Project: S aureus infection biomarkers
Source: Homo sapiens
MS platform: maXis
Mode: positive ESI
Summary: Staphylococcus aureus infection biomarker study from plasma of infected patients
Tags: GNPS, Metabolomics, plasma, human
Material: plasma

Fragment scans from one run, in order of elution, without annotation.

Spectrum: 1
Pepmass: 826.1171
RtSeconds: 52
peaks:
- [146.0589, 57]
- [188.0692, 452]
- [189.0707, 70]
- [203.0496, 22]
- [205.0952, 97]
- [227.0791, 26]
- [540.0011, 37]
- [622.0277, 999]
- [623.0273, 151]
- [624.0255, 31]

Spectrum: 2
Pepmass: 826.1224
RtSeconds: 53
peaks:
- [146.0612, 33]
- [188.0694, 437]
- [189.0730, 53]
- [205.0977, 99]
- [622.0295, 999]
- [623.0321, 150]
- [624.0306, 20]
- [644.0175, 28]

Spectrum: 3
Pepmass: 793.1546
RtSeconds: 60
peaks:
- [137.0955, 55]
- [154.1217, 299]
- [155.1244, 32]
- [172.1323, 999]
- [173.1365, 110]

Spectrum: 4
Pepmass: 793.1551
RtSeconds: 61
peaks:
- [137.0947, 44]
- [154.1214, 280]
- [155.1245, 40]
- [172.1324, 999]
- [173.1359, 111]

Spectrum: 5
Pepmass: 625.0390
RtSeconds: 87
peaks:
- [331.9493, 31]
- [393.9677, 44]
- [413.9729, 27]
- [415.9689, 32]
- [455.9850, 30]
- [475.9904, 42]
- [477.9865, 70]
- [540.0067, 169]
- [541.0079, 52]
- [558.0155, 65]
- [622.0283, 999]
- [623.0317, 354]

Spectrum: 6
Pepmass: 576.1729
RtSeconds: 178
peaks:
- [106.0643, 171]
- [199.0439, 121]
- [216.0640, 90]
- [240.0738, 97]
- [248.1404, 120]
- [268.1432, 282]
- [294.1205, 999]
- [295.1263, 123]
- [298.0785, 82]
- [324.1355, 110]
- [349.1214, 196]
- [372.0980, 503]
- [373.1072, 106]
- [373.1461, 123]
- [410.1704, 81]
- [410.2148, 616]
- [411.2155, 193]
- [488.1925, 114]

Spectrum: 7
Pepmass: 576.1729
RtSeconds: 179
peaks:
- [106.0656, 81]
- [240.0606, 93]
- [268.1397, 169]
- [294.1205, 999]
- [295.1232, 163]
- [298.1151, 114]
- [307.1068, 100]
- [324.1409, 145]
- [349.1113, 120]
- [372.1045, 327]
- [373.0882, 92]
- [373.1484, 81]
- [410.2149, 414]
- [411.2215, 210]
- [430.1426, 83]
- [460.1930, 119]
- [488.1844, 94]
- [505.1926, 91]

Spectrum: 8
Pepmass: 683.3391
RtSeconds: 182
peaks:
- [110.0707, 229]
- [121.0276, 270]
- [126.0541, 240]
- [138.0535, 168]
- [144.0627, 494]
- [167.0321, 355]
- [186.0760, 594]
- [197.0413, 250]
- [204.0865, 619]
- [214.0672, 125]
- [215.0497, 169]
- [239.1129, 134]
- [256.0797, 161]
- [274.0931, 999]
- [290.1607, 189]
- [292.0977, 328]
- [308.1671, 281]
- [622.0323, 129]

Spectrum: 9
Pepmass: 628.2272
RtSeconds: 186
peaks:
- [99.0933, 222]
- [100.0732, 146]
- [106.0637, 999]
- [115.0864, 175]
- [117.0972, 139]
- [143.0795, 231]
- [146.0591, 254]
- [160.0405, 200]
- [173.0712, 151]
- [200.0346, 231]
- [201.0642, 454]
- [248.1389, 341]
- [259.0709, 411]
- [265.1156, 405]
- [266.0941, 185]
- [283.1311, 212]
- [333.0901, 881]
- [334.0891, 213]

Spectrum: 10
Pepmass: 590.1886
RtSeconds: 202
peaks:
- [106.0643, 274]
- [160.0411, 191]
- [178.0869, 130]
- [201.0644, 132]
- [270.1199, 181]
- [271.0676, 280]
- [315.1399, 186]
- [333.0891, 286]
- [349.1201, 137]
- [352.1257, 999]
- [353.1289, 207]
- [387.1629, 244]
- [403.1275, 135]
- [430.1041, 835]
- [431.1077, 247]
- [468.2211, 545]
- [469.2243, 150]
- [518.2064, 125]

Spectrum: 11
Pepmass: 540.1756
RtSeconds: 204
peaks:
- [106.0646, 999]
- [107.0686, 117]
- [160.0410, 351]
- [173.0731, 189]
- [178.0855, 245]
- [200.0369, 201]
- [201.0649, 376]
- [202.0660, 102]
- [206.0808, 299]
- [213.0653, 185]
- [220.1062, 98]
- [223.1085, 146]
- [233.0914, 113]
- [249.0897, 134]
- [259.0722, 394]
- [264.0946, 175]
- [287.0822, 100]
- [333.0885, 614]

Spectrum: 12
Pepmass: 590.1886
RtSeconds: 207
peaks:
- [106.0644, 156]
- [160.0407, 88]
- [165.0625, 97]
- [199.0467, 104]
- [210.0553, 86]
- [270.1189, 146]
- [271.0706, 232]
- [315.1380, 213]
- [333.0930, 86]
- [352.1262, 999]
- [353.1255, 210]
- [387.1615, 146]
- [403.1309, 84]
- [430.1037, 899]
- [431.1064, 199]
- [436.1947, 130]
- [468.2189, 374]
- [469.2246, 153]

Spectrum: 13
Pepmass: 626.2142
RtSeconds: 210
peaks:
- [99.0870, 47]
- [106.0650, 245]
- [160.0419, 159]
- [201.0645, 103]
- [248.1380, 101]
- [259.0647, 66]
- [264.0880, 58]
- [281.1158, 47]
- [333.0929, 131]
- [334.0925, 52]
- [478.9901, 74]
- [540.0109, 58]
- [541.0125, 128]
- [542.0086, 70]
- [559.0217, 49]
- [622.0264, 96]
- [623.0332, 999]
- [624.0369, 401]

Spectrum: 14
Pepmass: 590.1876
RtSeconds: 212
peaks:
- [165.0645, 92]
- [182.0217, 161]
- [199.0476, 148]
- [270.1165, 186]
- [271.0700, 181]
- [272.0771, 130]
- [277.0926, 133]
- [298.0748, 133]
- [315.1433, 285]
- [316.1410, 120]
- [352.1283, 999]
- [353.1279, 163]
- [387.1647, 220]
- [430.1010, 710]
- [431.1087, 176]
- [436.1917, 104]
- [468.2190, 339]
- [469.2276, 185]

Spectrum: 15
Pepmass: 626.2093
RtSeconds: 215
peaks:
- [99.0906, 35]
- [106.0643, 124]
- [200.0338, 32]
- [248.1372, 46]
- [281.1154, 34]
- [333.0874, 72]
- [394.9700, 38]
- [414.9872, 38]
- [456.9822, 33]
- [477.9889, 51]
- [478.9854, 75]
- [540.0090, 55]
- [541.0081, 177]
- [559.0159, 55]
- [560.0220, 33]
- [622.0292, 125]
- [623.0323, 999]
- [624.0311, 382]

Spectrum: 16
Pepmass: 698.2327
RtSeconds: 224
peaks:
- [114.0374, 70]
- [132.0454, 113]
- [143.0813, 999]
- [144.0846, 50]
- [146.0607, 46]
- [160.0423, 718]
- [161.0474, 50]
- [201.0676, 100]
- [259.0748, 158]
- [274.1185, 117]
- [287.0838, 40]
- [333.0886, 531]
- [334.0931, 134]
- [350.1140, 58]
- [376.0958, 376]
- [377.0969, 54]
- [538.1451, 131]
- [539.1519, 44]

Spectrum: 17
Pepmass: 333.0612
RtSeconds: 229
peaks:
- [198.0779, 69]
- [199.1182, 64]
- [209.1038, 71]
- [212.0964, 108]
- [213.1004, 255]
- [225.0672, 54]
- [226.0717, 388]
- [227.0815, 75]
- [227.1173, 57]
- [229.0972, 100]
- [239.0826, 52]
- [240.0884, 303]
- [241.0975, 999]
- [242.0962, 160]
- [255.1105, 186]
- [283.1092, 258]
- [284.1069, 64]
- [333.0592, 66]

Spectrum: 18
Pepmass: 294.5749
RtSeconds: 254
peaks:
- [114.0358, 60]
- [115.0494, 165]
- [118.0666, 65]
- [143.0818, 446]
- [144.0293, 54]
- [144.0824, 63]
- [145.0710, 83]
- [160.0407, 68]
- [173.0714, 55]
- [181.0261, 180]
- [199.0376, 504]
- [201.0614, 69]
- [207.0615, 50]
- [208.0303, 90]
- [217.0477, 999]
- [218.0497, 99]
- [226.0406, 61]
- [235.0597, 78]

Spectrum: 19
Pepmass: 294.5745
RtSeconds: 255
peaks:
- [106.0658, 124]
- [114.0401, 179]
- [115.0406, 104]
- [118.0634, 131]
- [132.0461, 68]
- [142.0333, 67]
- [143.0798, 430]
- [144.0838, 81]
- [158.0800, 70]
- [181.0259, 163]
- [189.0501, 74]
- [199.0383, 615]
- [201.0567, 83]
- [217.0488, 999]
- [219.0567, 78]
- [226.0324, 85]
- [235.0395, 64]
- [235.0583, 110]

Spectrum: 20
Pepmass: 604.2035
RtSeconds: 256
peaks:
- [165.0619, 61]
- [197.0885, 81]
- [223.0676, 176]
- [326.1473, 104]
- [328.1245, 247]
- [329.1270, 50]
- [352.1260, 50]
- [356.1219, 52]
- [373.1463, 351]
- [374.1519, 75]
- [445.1695, 372]
- [446.1752, 82]
- [494.1997, 198]
- [526.2269, 999]
- [527.2296, 350]
- [528.2343, 49]
- [560.2130, 73]
- [604.2019, 226]

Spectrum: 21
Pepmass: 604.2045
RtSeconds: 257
peaks:
- [165.0624, 82]
- [197.0848, 77]
- [223.0690, 160]
- [245.0865, 61]
- [326.1448, 128]
- [328.1264, 293]
- [352.1268, 55]
- [356.1198, 73]
- [373.1474, 372]
- [374.1541, 72]
- [445.1693, 424]
- [446.1747, 100]
- [494.2014, 190]
- [495.2047, 51]
- [526.2275, 999]
- [527.2294, 298]
- [560.2108, 71]
- [604.2039, 210]

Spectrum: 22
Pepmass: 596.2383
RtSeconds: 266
peaks:
- [106.0645, 999]
- [115.0876, 175]
- [144.0661, 169]
- [159.0757, 180]
- [160.0424, 321]
- [172.0978, 237]
- [178.0859, 380]
- [189.1234, 139]
- [201.0659, 317]
- [206.0815, 196]
- [213.0638, 137]
- [215.1029, 658]
- [223.1065, 225]
- [259.0697, 316]
- [285.1234, 134]
- [320.1579, 219]
- [333.0889, 643]
- [382.1438, 180]

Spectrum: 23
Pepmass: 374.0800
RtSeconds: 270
peaks:
- [104.0493, 451]
- [105.0539, 59]
- [114.0372, 229]
- [115.0380, 46]
- [117.0568, 86]
- [131.0596, 39]
- [132.0442, 52]
- [134.0576, 45]
- [159.0550, 999]
- [160.0438, 322]
- [161.0417, 53]
- [167.0431, 40]
- [187.0509, 34]
- [197.0376, 57]
- [200.0354, 54]
- [215.0455, 246]
- [243.0427, 73]
- [254.0555, 32]

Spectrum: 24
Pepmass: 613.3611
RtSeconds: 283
peaks:
- [135.1180, 43]
- [147.1155, 40]
- [180.1028, 57]
- [213.1628, 95]
- [215.1734, 48]
- [227.1789, 84]
- [241.1910, 67]
- [253.1946, 103]
- [254.1952, 40]
- [255.2086, 55]
- [281.2258, 47]
- [323.2689, 97]
- [349.2855, 114]
- [350.2878, 43]
- [367.2967, 232]
- [385.3091, 999]
- [386.3118, 194]
- [403.3224, 120]

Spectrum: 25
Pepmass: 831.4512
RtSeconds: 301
peaks:
- [120.0796, 116]
- [187.1445, 257]
- [188.1487, 62]
- [207.1125, 79]
- [215.1392, 377]
- [217.1346, 142]
- [225.0417, 72]
- [245.1176, 93]
- [247.1460, 83]
- [254.1548, 74]
- [257.1285, 75]
- [261.1527, 66]
- [272.1682, 171]
- [277.1122, 66]
- [328.2262, 139]
- [343.2064, 999]
- [344.2099, 135]
- [376.1807, 104]

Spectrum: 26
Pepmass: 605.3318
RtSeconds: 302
peaks:
- [134.0864, 39]
- [180.0985, 42]
- [184.0743, 52]
- [273.1223, 40]
- [299.1349, 305]
- [300.1407, 37]
- [301.1542, 56]
- [311.1335, 42]
- [313.1525, 42]
- [346.1832, 57]
- [406.2118, 42]
- [448.2277, 52]
- [478.2379, 260]
- [479.2418, 157]
- [480.2471, 999]
- [481.2517, 351]
- [603.3296, 61]
- [605.3385, 167]

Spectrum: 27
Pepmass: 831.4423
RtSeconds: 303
peaks:
- [120.0797, 189]
- [130.0673, 99]
- [187.1423, 402]
- [201.1244, 112]
- [215.1378, 447]
- [217.1363, 181]
- [233.1594, 90]
- [240.1298, 80]
- [245.1307, 121]
- [246.1555, 83]
- [254.1630, 99]
- [272.1652, 189]
- [277.1178, 282]
- [328.2195, 165]
- [337.1820, 113]
- [343.2074, 999]
- [344.2079, 163]
- [376.1797, 85]

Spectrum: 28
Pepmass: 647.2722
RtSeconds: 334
peaks:
- [190.0880, 60]
- [205.0953, 48]
- [207.1112, 39]
- [255.1105, 120]
- [271.1433, 50]
- [285.1171, 81]
- [286.1318, 62]
- [299.1375, 999]
- [300.1432, 240]
- [301.1188, 82]
- [327.1337, 91]
- [329.1491, 39]
- [331.1251, 54]
- [413.1765, 46]
- [441.1625, 106]
- [442.1694, 46]
- [443.1830, 129]
- [647.2760, 164]

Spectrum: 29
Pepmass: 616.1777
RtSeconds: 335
peaks:
- [239.1203, 21]
- [299.1467, 25]
- [313.1319, 23]
- [313.1579, 27]
- [413.2405, 35]
- [492.2357, 31]
- [493.2427, 21]
- [494.2614, 48]
- [498.1530, 21]
- [500.1426, 22]
- [543.1378, 23]
- [555.1737, 23]
- [557.1603, 583]
- [558.1632, 216]
- [559.1664, 44]
- [613.2606, 24]
- [614.1703, 67]
- [616.1772, 999]

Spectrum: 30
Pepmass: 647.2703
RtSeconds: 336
peaks:
- [115.0378, 53]
- [190.0854, 87]
- [205.0986, 60]
- [255.1099, 129]
- [271.1046, 43]
- [283.1041, 34]
- [285.1247, 37]
- [286.1288, 68]
- [299.1379, 999]
- [300.1429, 179]
- [301.1178, 89]
- [326.1255, 33]
- [327.1344, 122]
- [329.1490, 67]
- [331.1309, 39]
- [441.1660, 72]
- [443.1801, 80]
- [647.2686, 172]

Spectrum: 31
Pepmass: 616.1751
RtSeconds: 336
peaks:
- [85.0391, 14]
- [311.1233, 17]
- [494.2573, 43]
- [498.1480, 27]
- [499.1541, 26]
- [542.1686, 13]
- [555.1873, 26]
- [556.1816, 27]
- [557.0689, 13]
- [557.1606, 455]
- [558.1658, 152]
- [559.1658, 29]
- [614.1304, 14]
- [614.1804, 53]
- [616.1766, 999]

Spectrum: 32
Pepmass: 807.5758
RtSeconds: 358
peaks:
- [129.1018, 43]
- [131.0820, 41]
- [146.9814, 115]
- [159.0973, 44]
- [184.0732, 999]
- [185.0799, 50]
- [187.1089, 86]
- [208.1191, 55]
- [215.0967, 39]
- [228.1034, 44]
- [413.2616, 107]
- [415.2821, 802]
- [416.2499, 43]
- [416.2819, 222]
- [433.2920, 101]
- [434.2521, 35]
- [523.2821, 37]
- [748.9842, 32]

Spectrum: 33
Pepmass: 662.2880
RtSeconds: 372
peaks:
- [190.0848, 60]
- [205.0977, 63]
- [255.1123, 147]
- [271.1057, 36]
- [283.1052, 39]
- [299.1030, 36]
- [300.1456, 57]
- [313.1535, 999]
- [314.1570, 241]
- [315.1322, 91]
- [315.1581, 47]
- [341.1463, 85]
- [383.1615, 34]
- [427.1853, 52]
- [455.1789, 113]
- [456.1850, 37]
- [457.1961, 99]
- [662.2911, 80]

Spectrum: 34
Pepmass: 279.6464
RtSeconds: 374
peaks:
- [104.1059, 177]
- [112.9879, 88]
- [124.9987, 386]
- [136.9303, 95]
- [149.0160, 127]
- [154.9420, 106]
- [162.9468, 77]
- [165.0048, 110]
- [172.9513, 162]
- [180.9577, 111]
- [181.0246, 276]
- [184.0715, 999]
- [190.9614, 438]
- [198.9633, 133]
- [216.9783, 276]
- [228.9779, 80]
- [240.1022, 252]
- [257.1049, 106]

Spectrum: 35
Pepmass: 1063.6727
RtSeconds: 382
peaks:
- [104.1061, 306]
- [184.0721, 521]
- [185.0759, 28]
- [483.2480, 104]
- [484.2504, 26]
- [502.3275, 54]
- [520.3387, 999]
- [521.3426, 262]
- [522.3480, 44]
- [526.3287, 58]
- [542.3213, 222]
- [543.3249, 69]
- [544.3389, 943]
- [545.3425, 263]
- [546.3450, 44]
- [1063.6722, 127]

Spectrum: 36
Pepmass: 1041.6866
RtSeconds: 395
peaks:
- [104.1064, 213]
- [184.0722, 440]
- [185.0752, 25]
- [478.3282, 55]
- [496.3384, 999]
- [497.3420, 241]
- [498.3419, 36]
- [528.3450, 51]
- [546.3543, 930]
- [547.3581, 265]
- [548.3625, 47]
- [1041.6870, 182]

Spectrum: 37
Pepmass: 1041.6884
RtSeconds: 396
peaks:
- [104.1065, 338]
- [184.0724, 600]
- [185.0770, 25]
- [459.2480, 41]
- [478.3282, 46]
- [496.3390, 999]
- [497.3431, 219]
- [498.3447, 32]
- [510.3575, 22]
- [518.3210, 90]
- [519.3273, 33]
- [528.3438, 48]
- [544.3368, 50]
- [546.3542, 830]
- [547.3580, 257]
- [548.3606, 40]
- [1041.6876, 99]

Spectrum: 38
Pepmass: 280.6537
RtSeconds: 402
peaks:
- [86.0945, 148]
- [104.1062, 520]
- [112.9906, 142]
- [124.9985, 231]
- [131.0022, 111]
- [136.9288, 333]
- [149.0107, 166]
- [154.9442, 89]
- [162.9440, 190]
- [172.9504, 322]
- [180.9550, 181]
- [184.0721, 999]
- [185.0726, 72]
- [190.9622, 391]
- [198.9674, 268]
- [216.9780, 672]
- [228.9799, 232]
- [258.0351, 76]

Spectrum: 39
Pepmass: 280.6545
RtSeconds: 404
peaks:
- [104.1059, 266]
- [112.9902, 112]
- [124.9991, 187]
- [131.0017, 106]
- [136.9292, 117]
- [149.0107, 155]
- [154.9416, 117]
- [162.9451, 82]
- [167.0245, 59]
- [172.9517, 154]
- [180.9557, 93]
- [184.0729, 999]
- [185.0775, 53]
- [190.9624, 418]
- [198.9688, 96]
- [210.9681, 69]
- [216.9792, 433]
- [228.9763, 139]

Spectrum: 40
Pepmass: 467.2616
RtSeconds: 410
peaks:
- [135.1189, 50]
- [147.0752, 60]
- [184.0765, 79]
- [194.1004, 51]
- [213.1672, 55]
- [215.1909, 63]
- [258.0373, 53]
- [292.2992, 142]
- [293.2916, 54]
- [371.2932, 167]
- [372.3019, 68]
- [411.2021, 189]
- [447.3166, 84]
- [467.2633, 999]

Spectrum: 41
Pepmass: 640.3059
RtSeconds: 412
peaks:
- [106.0582, 40]
- [115.0385, 43]
- [147.1015, 38]
- [160.0420, 615]
- [177.1238, 92]
- [178.1296, 69]
- [184.0785, 58]
- [189.0670, 43]
- [207.0712, 48]
- [233.1889, 999]
- [234.1929, 178]
- [249.0857, 606]
- [250.0897, 65]
- [262.0754, 50]
- [276.1131, 40]
- [365.2305, 43]
- [408.1394, 46]
- [502.3297, 42]

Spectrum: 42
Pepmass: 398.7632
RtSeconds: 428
peaks:
- [86.0975, 127]
- [108.9999, 51]
- [125.0023, 115]
- [135.9663, 58]
- [136.9994, 75]
- [163.0132, 220]
- [180.9425, 67]
- [184.0367, 47]
- [184.0724, 299]
- [216.9734, 80]
- [252.8825, 48]
- [319.1928, 172]
- [331.2151, 88]
- [337.2034, 999]
- [338.2039, 144]
- [339.2167, 62]
- [355.2171, 96]
- [361.2193, 49]

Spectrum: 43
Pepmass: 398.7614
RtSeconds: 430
peaks:
- [86.0974, 54]
- [124.9993, 64]
- [133.9754, 44]
- [151.9814, 44]
- [163.0148, 91]
- [164.0106, 40]
- [184.0714, 207]
- [216.9775, 93]
- [319.1928, 112]
- [320.1920, 121]
- [331.2150, 74]
- [337.1401, 43]
- [337.2033, 999]
- [338.2090, 141]
- [339.2531, 43]
- [355.2118, 94]
- [360.2171, 44]
- [379.3116, 40]

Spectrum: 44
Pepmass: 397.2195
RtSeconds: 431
peaks:
- [123.1163, 80]
- [124.9981, 223]
- [162.9483, 73]
- [163.0166, 169]
- [181.0294, 97]
- [184.0703, 478]
- [203.0635, 95]
- [212.9161, 68]
- [264.2693, 83]
- [267.1245, 73]
- [311.1896, 68]
- [313.2060, 95]
- [319.1869, 233]
- [331.2115, 115]
- [337.2015, 999]
- [338.2086, 202]
- [355.2146, 257]
- [397.2164, 357]

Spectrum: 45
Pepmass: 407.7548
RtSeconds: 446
peaks:
- [86.0957, 175]
- [124.9984, 100]
- [140.9833, 103]
- [148.9877, 57]
- [157.0182, 57]
- [163.0138, 179]
- [174.9897, 60]
- [184.0723, 999]
- [185.0763, 83]
- [189.0048, 210]
- [190.9973, 62]
- [215.0267, 65]
- [262.2527, 85]
- [264.2664, 371]
- [275.9964, 54]
- [334.1693, 79]
- [335.1754, 74]
- [336.1605, 59]

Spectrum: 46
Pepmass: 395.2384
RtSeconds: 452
peaks:
- [79.0577, 25]
- [93.0717, 24]
- [98.9843, 36]
- [124.9983, 51]
- [130.9987, 19]
- [143.0900, 20]
- [155.0069, 33]
- [184.0743, 128]
- [185.0685, 30]
- [189.0080, 21]
- [264.2646, 44]
- [303.1809, 75]
- [304.1873, 25]
- [317.1795, 20]
- [335.1847, 43]
- [339.1718, 20]
- [393.2144, 37]
- [395.2384, 999]

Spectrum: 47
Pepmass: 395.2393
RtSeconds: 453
peaks:
- [98.9841, 64]
- [113.0610, 21]
- [124.9967, 31]
- [155.0100, 54]
- [163.0771, 23]
- [163.1445, 23]
- [184.0719, 195]
- [185.0783, 21]
- [189.0036, 34]
- [264.2700, 55]
- [285.1843, 31]
- [303.1822, 127]
- [319.1956, 27]
- [337.1651, 44]
- [337.2011, 34]
- [339.1721, 35]
- [393.2214, 148]
- [395.2403, 999]

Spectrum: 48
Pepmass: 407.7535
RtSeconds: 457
peaks:
- [124.9972, 169]
- [153.0220, 57]
- [163.0140, 299]
- [174.9881, 70]
- [181.0248, 78]
- [184.0726, 999]
- [185.0119, 80]
- [189.0062, 178]
- [191.0002, 58]
- [203.0247, 76]
- [253.0645, 75]
- [255.0709, 70]
- [262.2516, 65]
- [264.2686, 231]
- [265.2716, 66]
- [334.1758, 87]
- [335.1687, 122]
- [352.1771, 80]

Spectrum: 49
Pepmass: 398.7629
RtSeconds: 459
peaks:
- [86.0984, 117]
- [124.9984, 154]
- [137.0001, 85]
- [163.0143, 245]
- [165.0044, 82]
- [181.0244, 61]
- [184.0728, 362]
- [216.9778, 127]
- [264.2653, 84]
- [313.1980, 67]
- [319.1925, 276]
- [320.1942, 63]
- [331.2138, 197]
- [332.2240, 67]
- [337.2023, 999]
- [338.2046, 234]
- [339.2055, 79]
- [355.2178, 152]

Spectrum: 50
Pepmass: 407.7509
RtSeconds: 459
peaks:
- [86.0962, 82]
- [125.0000, 274]
- [130.9989, 79]
- [163.0162, 293]
- [169.0141, 68]
- [177.0027, 66]
- [181.0153, 72]
- [184.0720, 999]
- [185.0733, 72]
- [189.0059, 137]
- [191.0035, 67]
- [198.9980, 86]
- [203.0178, 84]
- [262.2478, 71]
- [264.2679, 139]
- [283.2575, 79]
- [334.1744, 76]
- [335.1685, 94]

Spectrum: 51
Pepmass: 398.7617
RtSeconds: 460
peaks:
- [86.0966, 39]
- [98.9854, 66]
- [114.0643, 159]
- [124.9977, 175]
- [125.0248, 50]
- [146.9949, 38]
- [163.0155, 90]
- [184.0721, 250]
- [210.0014, 40]
- [223.0827, 38]
- [264.2699, 38]
- [319.1950, 214]
- [331.2086, 133]
- [332.2212, 47]
- [337.2025, 999]
- [338.2063, 116]
- [341.2050, 40]
- [355.2155, 116]

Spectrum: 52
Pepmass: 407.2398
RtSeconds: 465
peaks:
- [124.9969, 107]
- [131.0001, 42]
- [163.0136, 137]
- [170.9918, 47]
- [176.9836, 36]
- [181.0256, 55]
- [184.0725, 727]
- [187.0010, 52]
- [189.0051, 71]
- [197.0105, 33]
- [203.0185, 38]
- [225.0399, 59]
- [262.2520, 37]
- [264.2705, 194]
- [265.2737, 44]
- [334.1673, 60]
- [351.1783, 89]
- [407.2407, 999]

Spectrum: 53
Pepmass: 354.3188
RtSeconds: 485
peaks:
- [85.0489, 24]
- [86.0971, 49]
- [97.0471, 31]
- [98.9657, 25]
- [124.9987, 193]
- [125.9996, 26]
- [184.0718, 999]
- [185.0777, 64]
- [264.2679, 475]
- [265.2692, 80]

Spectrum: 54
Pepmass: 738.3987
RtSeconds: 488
peaks:
- [132.0458, 85]
- [160.0416, 434]
- [173.0696, 69]
- [178.0860, 100]
- [184.0715, 455]
- [201.0630, 180]
- [206.0792, 87]
- [223.1096, 86]
- [241.0616, 101]
- [249.0900, 71]
- [259.0697, 275]
- [287.0835, 77]
- [289.0999, 60]
- [313.2734, 977]
- [314.2748, 205]
- [333.0899, 999]
- [334.0873, 149]
- [355.0688, 97]

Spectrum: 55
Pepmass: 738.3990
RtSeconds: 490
peaks:
- [133.0856, 68]
- [160.0415, 142]
- [178.0912, 67]
- [184.0717, 999]
- [185.0760, 107]
- [186.0756, 58]
- [201.0654, 76]
- [206.0817, 91]
- [224.0890, 51]
- [241.0575, 64]
- [243.0390, 46]
- [249.0907, 121]
- [259.0745, 59]
- [313.2727, 399]
- [314.2755, 67]
- [333.0882, 310]
- [502.3353, 50]
- [601.5139, 57]

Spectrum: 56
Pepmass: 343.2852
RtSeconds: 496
peaks:
- [86.0925, 159]
- [96.0762, 47]
- [98.9755, 52]
- [98.9861, 63]
- [124.9998, 456]
- [135.0906, 48]
- [143.0108, 49]
- [162.9796, 91]
- [184.0731, 999]
- [185.0753, 145]
- [236.2318, 58]
- [262.2542, 92]
- [264.2254, 53]
- [264.2646, 627]
- [265.2694, 61]
- [266.2777, 72]
- [331.2102, 52]

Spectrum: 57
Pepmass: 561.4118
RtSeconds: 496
peaks:
- [169.0165, 45]
- [184.0771, 43]
- [211.0729, 43]
- [241.0672, 41]
- [283.1253, 48]
- [339.2408, 60]
- [478.3229, 41]
- [559.1295, 59]
- [561.4095, 999]

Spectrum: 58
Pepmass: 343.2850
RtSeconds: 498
peaks:
- [86.0949, 95]
- [104.1049, 63]
- [124.9989, 176]
- [137.1310, 61]
- [162.9987, 38]
- [164.0389, 44]
- [184.0715, 999]
- [185.0770, 87]
- [186.9995, 46]
- [262.2529, 281]
- [264.2659, 356]
- [265.2788, 60]
- [327.8026, 45]

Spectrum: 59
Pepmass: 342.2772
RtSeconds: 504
peaks:
- [96.0812, 48]
- [98.9837, 98]
- [124.9986, 256]
- [142.9694, 58]
- [159.0067, 42]
- [177.1635, 46]
- [184.0386, 52]
- [184.0728, 999]
- [185.0896, 54]
- [186.0811, 40]
- [236.2337, 75]
- [256.2627, 58]
- [262.2520, 435]
- [263.2510, 50]
- [264.2172, 54]
- [264.2670, 214]
- [265.2695, 39]
- [284.3010, 39]

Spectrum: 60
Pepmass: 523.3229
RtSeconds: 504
peaks:
- [69.0203, 49]
- [104.1043, 183]
- [184.0717, 999]
- [185.0751, 62]
- [203.1815, 44]
- [258.0082, 49]
- [273.0121, 47]
- [292.1591, 46]
- [337.2064, 40]
- [467.2621, 94]
- [521.3081, 144]
- [523.3246, 741]
